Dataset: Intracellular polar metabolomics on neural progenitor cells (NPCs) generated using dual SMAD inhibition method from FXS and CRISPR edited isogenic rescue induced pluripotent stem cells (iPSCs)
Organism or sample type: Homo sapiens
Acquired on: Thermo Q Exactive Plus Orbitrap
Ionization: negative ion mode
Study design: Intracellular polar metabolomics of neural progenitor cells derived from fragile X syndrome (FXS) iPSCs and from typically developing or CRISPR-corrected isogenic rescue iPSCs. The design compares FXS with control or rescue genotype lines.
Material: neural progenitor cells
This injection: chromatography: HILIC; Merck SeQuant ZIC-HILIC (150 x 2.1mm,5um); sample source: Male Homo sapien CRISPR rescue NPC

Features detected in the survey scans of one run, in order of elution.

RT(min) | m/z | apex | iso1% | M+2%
10.88 | 176.046 | 1.1e5 | - | -
10.88 | 177.041 | 1.1e5 | - | -
10.88 | 162.077 | 1.1e5 | - | -
10.88 | 165.077 | 1.0e5 | - | -
10.88 | 376.001 | 9.1e4 | - | -
10.88 | 141.066 | 8.2e4 | - | -
10.91 | 121.051 | 7.5e5 | - | -
10.91 | 105.045 | 5.3e5 | - | -
10.91 | 251.962 | 3.2e5 | 21 | -
10.91 | 196.931 | 1.2e5 | - | -
10.91 | 442.017 | 1.5e5 | - | -
10.93 | 118.040 | 8.0e5 | - | -
10.93 | 130.040 | 5.4e5 | - | -
10.93 | 133.051 | 5.2e5 | - | -
10.93 | 175.062 | 4.8e5 | - | -
10.93 | 80.964 | 4.8e5 | - | -
10.93 | 149.046 | 3.4e5 | - | -
10.93 | 119.024 | 2.8e5 | - | -
10.93 | 144.056 | 2.6e5 | - | -
10.93 | 184.062 | 2.2e5 | - | -
10.93 | 135.030 | 2.2e5 | - | -
10.93 | 288.987 | 2.1e5 | - | -
10.93 | 133.040 | 2.1e5 | - | -
10.93 | 146.071 | 1.9e5 | - | -
10.93 | 214.073 | 1.9e5 | - | -
10.93 | 210.078 | 1.7e5 | - | -
10.93 | 213.089 | 1.7e5 | - | -
10.93 | 228.089 | 1.6e5 | - | -
10.93 | 96.055 | 1.3e5 | - | -
10.93 | 119.060 | 1.3e5 | - | -
10.93 | 183.067 | 1.2e5 | - | -
10.93 | 200.057 | 1.2e5 | - | -
10.93 | 158.071 | 1.1e5 | - | -
10.93 | 211.073 | 1.1e5 | - | -
10.93 | 191.056 | 1.0e5 | - | -
10.93 | 243.100 | 9.9e4 | - | -
10.93 | 232.083 | 9.8e4 | - | -
10.93 | 191.093 | 8.7e4 | - | -
10.93 | 229.084 | 8.4e4 | - | -
10.93 | 199.062 | 7.5e4 | - | -
10.94 | 504.931 | 7.6e5 | 24 | -
10.96 | 172.062 | 2.7e5 | - | -
10.96 | 191.007 | 2.5e5 | - | -
10.96 | 177.077 | 2.5e5 | - | -
10.96 | 150.030 | 2.2e5 | - | -
10.96 | 191.000 | 1.8e5 | - | -
10.96 | 134.071 | 1.4e5 | - | -
10.96 | 201.078 | 1.4e5 | - | -
10.96 | 148.062 | 1.3e5 | - | -
10.96 | 161.082 | 1.2e5 | - | -
10.96 | 178.062 | 1.0e5 | - | -
10.96 | 352.959 | 1.0e5 | - | -
10.96 | 137.046 | 8.1e4 | - | -
10.96 | 360.024 | 8.6e4 | - | -
10.96 | 602.908 | 8.2e4 | - | -
10.98 | 191.010 | 6.6e5 | - | -
10.98 | 111.019 | 5.6e5 | - | -
10.98 | 120.019 | 1.8e5 | - | -
10.98 | 290.968 | 1.7e5 | - | -
10.99 | 506.929 | 1.1e5 | 13 | -
10.99 | 522.942 | 8.5e4 | 25 | 13
10.99 | 542.928 | 8.4e4 | 22 | -
11.00 | 191.103 | 2.4e5 | - | -
11.00 | 189.040 | 1.1e5 | - | -
11.03 | 75.007 | 7.1e5 | - | -
11.03 | 174.012 | 6.4e5 | 20 | -
11.03 | 96.976 | 5.0e5 | - | -
11.03 | 136.050 | 3.3e5 | - | -
11.03 | 74.992 | 2.7e5 | - | -
11.03 | 86.031 | 1.6e5 | - | -
11.03 | 103.002 | 8.4e4 | - | -
11.03 | 391.033 | 8.1e4 | - | -
11.05 | 91.029 | 3.9e5 | - | -
11.05 | 212.989 | 1.6e5 | - | -
11.05 | 230.999 | 1.6e5 | - | -
11.05 | 132.037 | 8.9e4 | - | -
11.05 | 154.050 | 8.0e4 | - | -
11.05 | 126.988 | 7.9e4 | - | -
11.08 | 95.979 | 7.5e5 | - | -
11.08 | 80.964 | 5.7e5 | - | -
11.08 | 262.057 | 2.5e5 | 7 | -
11.08 | 130.997 | 2.5e5 | - | -
11.08 | 293.997 | 1.9e5 | - | -
11.08 | 244.046 | 1.2e5 | - | -
11.08 | 406.993 | 1.1e5 | - | -
11.10 | 113.012 | 1.3e5 | - | -
11.12 | 93.033 | 5.6e5 | - | -
11.12 | 147.029 | 4.1e5 | - | -
11.12 | 296.983 | 1.9e5 | - | -
11.12 | 312.942 | 1.6e5 | - | -
11.12 | 168.990 | 1.2e5 | - | -
11.12 | 295.986 | 7.7e4 | - | -
11.15 | 191.010 | 7.5e5 | - | -
11.15 | 157.013 | 4.1e5 | - | -
11.15 | 205.035 | 2.9e5 | - | -
11.15 | 409.110 | 1.3e5 | - | -
11.15 | 330.953 | 1.1e5 | - | -
11.15 | 554.124 | 8.7e4 | - | -
11.17 | 96.959 | 8.5e5 | - | -
11.17 | 91.029 | 5.7e5 | - | -
11.17 | 150.030 | 1.2e5 | - | -
11.17 | 123.019 | 1.1e5 | - | -
11.17 | 304.068 | 1.0e5 | - | -
11.17 | 185.082 | 1.0e5 | - | -
11.17 | 158.046 | 9.2e4 | - | -
11.17 | 161.082 | 8.3e4 | - | -
11.17 | 176.057 | 8.0e4 | - | -
11.17 | 188.057 | 8.0e4 | - | -
11.20 | 80.964 | 5.8e5 | - | -
11.20 | 604.071 | 4.8e5 | 18 | 6
11.20 | 263.041 | 1.3e5 | - | -
11.20 | 130.034 | 1.1e5 | - | -
11.20 | 250.986 | 9.2e4 | - | -
11.20 | 185.154 | 9.0e4 | - | -
11.20 | 164.046 | 8.2e4 | - | -
11.20 | 398.956 | 9.9e4 | 10 | -
11.22 | 121.040 | 7.2e5 | - | -
11.22 | 190.994 | 1.4e5 | - | -
11.22 | 402.011 | 7.8e4 | - | -
11.24 | 191.010 | 7.2e5 | - | -
11.24 | 294.994 | 6.5e5 | - | -
11.24 | 111.019 | 4.2e5 | - | -
11.27 | 93.033 | 5.8e5 | - | -
11.27 | 160.051 | 2.3e5 | - | -
11.27 | 96.055 | 1.0e5 | - | -
11.27 | 118.950 | 9.3e4 | - | -
11.27 | 141.066 | 7.6e4 | - | -
11.29 | 351.033 | 2.5e5 | 15 | 10
11.29 | 251.470 | 1.6e5 | - | -
11.29 | 371.975 | 1.4e5 | - | -
11.29 | 503.946 | 1.0e5 | 31 | 18
11.29 | 165.040 | 9.3e4 | - | -
11.29 | 109.003 | 9.2e4 | - | -
11.32 | 372.971 | 5.8e5 | 14 | -
11.32 | 80.964 | 5.4e5 | - | -
11.32 | 191.031 | 2.1e5 | - | -
11.32 | 402.045 | 1.9e5 | 16 | 5
11.32 | 136.948 | 9.0e4 | - | -
11.32 | 286.068 | 4.0e5 | 10 | -
11.34 | 94.992 | 3.4e5 | - | -
11.34 | 402.057 | 2.5e5 | - | -
11.34 | 191.001 | 1.7e5 | - | -
11.34 | 444.012 | 1.4e5 | 15 | -
11.34 | 154.965 | 8.5e4 | - | -
11.34 | 462.023 | 7.8e4 | - | -
11.36 | 394.846 | 1.1e5 | - | -
11.36 | 158.126 | 8.2e4 | - | -
11.36 | 114.027 | 8.1e4 | - | -
11.39 | 73.028 | 3.8e5 | - | -
11.39 | 190.934 | 1.9e5 | - | -
11.39 | 450.949 | 1.2e5 | - | -
11.39 | 255.100 | 1.0e5 | - | -
11.39 | 174.040 | 8.3e4 | - | -
11.41 | 154.998 | 4.5e5 | - | -
11.41 | 191.045 | 1.3e5 | - | -
11.44 | 190.992 | 1.3e5 | - | -
11.46 | 191.011 | 5.6e5 | - | -
11.48 | 80.964 | 5.7e5 | - | -
11.48 | 161.008 | 2.9e5 | - | -
11.48 | 245.030 | 2.3e5 | 6 | -
11.48 | 118.021 | 1.7e5 | - | -
11.48 | 191.032 | 1.7e5 | - | -
11.51 | 91.029 | 6.5e5 | - | -
11.51 | 134.035 | 5.7e5 | - | -
11.51 | 171.067 | 4.8e5 | - | -
11.51 | 159.067 | 4.5e5 | - | -
11.51 | 186.078 | 3.8e5 | - | -
11.51 | 162.066 | 2.7e5 | - | -
11.51 | 189.078 | 2.5e5 | - | -
11.51 | 172.062 | 2.5e5 | - | -
11.51 | 160.051 | 2.4e5 | - | -
11.51 | 158.046 | 1.8e5 | - | -
11.51 | 173.083 | 1.7e5 | - | -
11.51 | 116.024 | 1.7e5 | - | -
11.51 | 213.089 | 1.6e5 | - | -
11.51 | 164.046 | 1.5e5 | - | -
11.51 | 185.082 | 1.4e5 | - | -
11.51 | 214.073 | 1.4e5 | - | -
11.51 | 94.003 | 1.4e5 | - | -
11.51 | 134.071 | 1.3e5 | - | -
11.51 | 188.057 | 1.2e5 | - | -
11.51 | 166.061 | 1.2e5 | - | -
11.51 | 119.060 | 1.1e5 | - | -
11.51 | 174.066 | 1.1e5 | - | -
11.51 | 178.062 | 1.1e5 | - | -
11.51 | 132.019 | 9.8e4 | - | -
11.51 | 96.055 | 9.7e4 | - | -
11.51 | 205.073 | 9.4e4 | - | -
11.51 | 158.035 | 9.1e4 | - | -
11.51 | 203.057 | 9.0e4 | - | -
11.51 | 138.030 | 8.8e4 | - | -
11.51 | 204.088 | 8.7e4 | - | -
11.51 | 135.067 | 8.6e4 | - | -
11.51 | 140.045 | 8.5e4 | - | -
11.51 | 164.082 | 8.4e4 | - | -
11.51 | 200.094 | 8.3e4 | - | -
11.51 | 199.062 | 8.0e4 | - | -
11.53 | 191.028 | 5.0e5 | - | -
11.53 | 133.051 | 4.4e5 | 12 | -
11.53 | 216.928 | 1.5e5 | - | -
